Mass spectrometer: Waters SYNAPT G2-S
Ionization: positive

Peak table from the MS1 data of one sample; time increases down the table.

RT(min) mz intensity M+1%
6.42 118.065 2.4e3 -
6.42 209.132 2.2e3 -
6.50 533.232 8.8e3 -
6.50 453.171 5.5e3 -
6.50 476.189 5.1e3 -
6.50 267.122 4.2e3 -
6.50 293.135 2.4e3 -
6.56 287.200 2.5e4 -
6.56 185.096 2.2e4 -
6.56 413.176 1.8e4 15
6.56 389.120 1.8e4 -
6.56 549.263 1.3e4 -
6.56 344.242 1.2e4 -
6.56 291.120 1.2e4 -
6.56 435.197 1.1e4 -
6.56 453.207 8.1e3 22
6.56 400.267 7.4e3 -
6.56 237.147 5.5e3 -
6.56 199.021 5.0e3 -
6.56 201.163 4.3e3 -
6.56 547.249 3.9e3 -
6.56 269.190 3.1e3 -
6.56 231.100 3.0e3 -
6.56 233.116 2.7e3 -
6.64 302.232 5.4e4 -
6.64 153.127 2.5e4 -
6.64 135.117 1.6e4 -
6.64 330.226 7.1e3 -
6.64 177.091 3.0e3 -
6.70 312.216 3.9e5 16
6.70 451.191 2.8e4 -
6.70 356.242 2.6e4 20
6.70 253.143 1.3e4 -
6.70 275.125 5.9e3 -
6.70 439.192 5.3e3 -
6.70 275.162 3.8e3 -
6.70 235.169 3.1e3 -
6.70 189.163 3.0e3 -
6.70 163.075 2.7e3 -
6.70 147.117 2.7e3 -
6.76 314.232 4.3e5 16
6.76 204.086 1.3e4 -
6.76 138.055 1.3e4 -
6.76 295.150 9.8e3 -
6.76 367.135 7.3e3 -
6.76 279.157 6.9e3 -
6.76 277.141 6.5e3 -
6.76 317.134 5.0e3 -
6.76 151.075 4.2e3 -
6.76 360.216 3.6e3 -
6.76 191.106 3.4e3 -
6.76 437.213 2.7e3 -
6.76 231.137 2.7e3 -
6.76 205.086 2.3e3 -
6.84 355.262 4.0e4 23
6.84 373.272 1.1e4 -
6.84 533.270 1.1e4 -
6.84 391.135 9.1e3 23
6.84 589.296 8.5e3 -
6.84 326.231 3.4e3 -
6.84 281.226 3.3e3 -
6.84 485.232 2.5e3 -
6.90 358.258 7.7e5 18
6.90 316.248 2.3e4 -
6.90 357.277 2.1e4 33
6.90 591.311 1.7e4 35
6.90 237.148 1.3e4 -
6.90 535.211 8.1e3 -
6.90 321.166 6.9e3 -
6.90 161.132 6.7e3 -
6.90 413.177 6.4e3 -
6.90 165.091 5.8e3 -
6.90 319.189 5.4e3 -
6.90 219.174 5.4e3 -
6.90 179.143 4.0e3 -
6.90 487.228 3.6e3 -
6.90 137.132 2.8e3 -
6.90 301.179 2.8e3 -
6.90 257.226 2.6e3 -
6.90 483.218 2.3e3 -
6.90 495.219 2.3e3 -
6.90 213.146 2.3e3 -
6.90 119.085 2.2e3 -
6.98 437.174 5.9e3 -
6.98 535.284 5.1e3 -
6.98 432.308 4.1e3 -
6.98 455.222 2.5e3 -
7.04 415.192 9.8e4 -
7.04 209.117 9.1e4 -
7.04 441.207 1.9e4 23
7.04 328.247 1.2e4 21
7.04 251.127 7.3e3 -
7.04 261.109 5.9e3 15
7.04 651.367 5.1e3 -
7.04 223.132 3.7e3 -
7.04 533.233 3.4e3 -
7.04 343.263 3.0e3 -
7.04 265.178 2.9e3 -
7.12 340.247 2.8e4 24
7.12 353.246 1.3e4 -
7.12 255.210 1.2e4 22
7.12 431.240 1.1e4 -
7.12 489.243 6.8e3 -
7.12 393.151 5.7e3 -
7.12 273.221 3.6e3 -
7.12 511.226 3.3e3 -
7.12 511.250 2.9e3 -
7.18 414.298 1.3e4 27
7.18 330.262 5.5e3 -
7.18 472.301 4.7e3 -
7.18 344.188 4.3e3 -
7.18 609.359 3.9e3 -
7.18 631.341 3.6e3 -
7.18 163.148 2.3e3 -
7.24 384.273 7.1e3 -
7.32 342.263 1.1e4 -
7.32 448.304 5.5e3 -
7.32 366.263 2.4e3 -
7.45 416.314 2.8e4 -
7.45 355.262 7.3e3 -
7.45 437.212 7.1e3 -
7.51 288.289 4.6e4 -
7.59 230.247 2.3e4 -
7.59 259.132 1.6e4 -
7.59 231.138 7.7e3 -
7.59 493.275 2.5e3 -
7.70 398.240 1.3e5 -
7.70 209.117 1.8e4 -
7.70 242.284 7.0e3 17
7.78 228.269 2.2e3 15
7.84 100.957 3.3e3 -
7.84 115.964 2.6e3 -
8.11 337.103 4.3e4 -
8.17 139.988 5.7e3 -
8.25 359.239 1.4e4 19
8.25 320.255 4.3e3 -
8.38 332.330 3.9e4 24
8.44 141.983 2.4e3 -
8.52 289.153 1.8e4 -
8.71 365.134 3.0e4 -
8.71 395.239 5.2e3 -
8.71 381.108 3.3e3 -
8.77 335.125 1.9e5 -
8.77 351.098 6.8e4 -
8.77 313.234 5.4e3 -
8.77 566.328 4.6e3 -
8.77 149.023 4.1e3 -
8.77 579.351 4.1e3 -
8.85 301.140 4.2e4 -
8.85 705.417 1.8e4 -
8.85 683.405 1.1e4 -
8.85 478.277 5.3e3 -
8.85 522.303 5.3e3 -
8.91 617.366 2.0e4 -
8.91 595.350 1.3e4 -
8.91 625.352 8.7e3 -
8.91 669.378 4.2e3 -
8.91 658.912 4.0e3 -
8.99 485.288 2.1e4 -
8.99 507.300 1.3e4 -
8.99 529.314 4.8e3 -
8.99 551.325 2.7e3 -
8.99 537.306 2.2e3 -
9.05 727.457 3.9e4 -
9.05 815.510 1.7e4 -
9.05 683.431 1.4e4 -
9.05 678.475 3.9e3 -
9.11 639.405 2.2e4 -
9.11 327.250 6.3e3 -
9.11 283.224 6.2e3 -
9.11 463.301 4.5e3 -
9.11 313.213 2.4e3 -
9.19 375.249 3.3e3 -
9.19 363.249 2.4e3 -
9.19 331.223 2.4e3 -
9.25 350.265 5.0e3 -
9.25 309.203 3.7e3 -
9.33 297.239 2.2e4 17
9.33 341.265 9.4e3 -
9.33 228.232 2.9e3 -
9.38 473.342 1.5e4 -
9.38 429.317 1.0e4 -
9.38 385.291 5.0e3 16
9.38 311.125 4.4e3 16
9.52 373.232 2.8e3 -
9.58 311.255 4.7e4 19
9.58 355.281 1.7e4 19
9.58 327.228 4.1e3 -
9.58 371.255 2.6e3 -
9.66 337.234 1.2e4 15
9.66 184.889 2.6e3 12
9.72 282.278 5.4e3 -
9.80 282.221 4.5e3 -
9.86 325.270 9.6e3 -
9.94 550.626 9.5e3 39
10.00 369.296 1.6e4 22
10.00 413.322 7.1e3 -
10.00 170.096 6.6e3 -
10.00 457.349 3.2e3 -
10.00 385.270 3.0e3 -
10.13 173.078 5.1e3 -
10.27 217.104 5.8e3 -
10.27 215.125 2.6e3 -
10.46 229.141 4.5e3 -
10.52 524.356 2.5e3 -
10.60 393.296 1.3e4 -
10.60 413.264 1.1e4 22
10.60 429.238 8.4e3 28
10.93 317.120 3.0e3 -
10.99 457.269 4.0e3 30
10.99 705.129 3.6e3 61
10.99 684.200 3.5e3 66
10.99 441.296 3.3e3 32
11.07 610.181 1.3e4 57
11.07 631.111 5.8e3 -
11.07 633.108 2.5e3 -
11.53 357.145 2.3e3 17
11.59 701.405 7.4e3 -
11.59 685.431 6.8e3 -
12.85 557.092 7.5e3 54
12.85 536.163 4.2e3 -
12.85 537.163 2.4e3 -
13.13 124.087 2.0e4 6
13.13 125.082 2.9e3 -
13.21 103.956 7.0e3 -
13.21 102.128 5.7e3 -
13.21 144.982 3.5e3 -
13.21 247.166 2.3e3 -
13.21 213.112 2.2e3 -
13.26 371.161 4.6e3 -
13.26 158.964 4.0e3 -
13.26 387.135 4.0e3 -
13.26 105.954 3.0e3 -
13.26 165.113 2.8e3 -
13.26 128.143 2.2e3 -
13.26 148.087 2.2e3 -
13.32 230.140 5.7e3 7
13.32 194.117 3.9e3 -
13.32 158.097 2.5e3 -
13.46 109.969 2.2e3 -
13.54 184.885 4.5e3 -
13.54 241.883 2.3e3 -
13.68 113.964 2.1e4 -
13.74 141.958 6.7e3 -
13.74 142.966 3.5e3 -
13.74 114.971 3.0e3 -
13.74 172.977 2.4e3 -
13.79 137.987 2.1e4 7
13.79 126.971 5.5e3 5
13.79 130.966 3.5e3 -
13.79 208.943 3.1e3 -
13.79 262.856 2.7e3 -
13.87 190.933 7.2e3 -
13.87 112.956 3.7e3 -
13.87 117.935 3.5e3 -
13.87 167.917 2.7e3 -
13.93 159.957 2.7e3 -
14.01 191.940 2.7e3 -
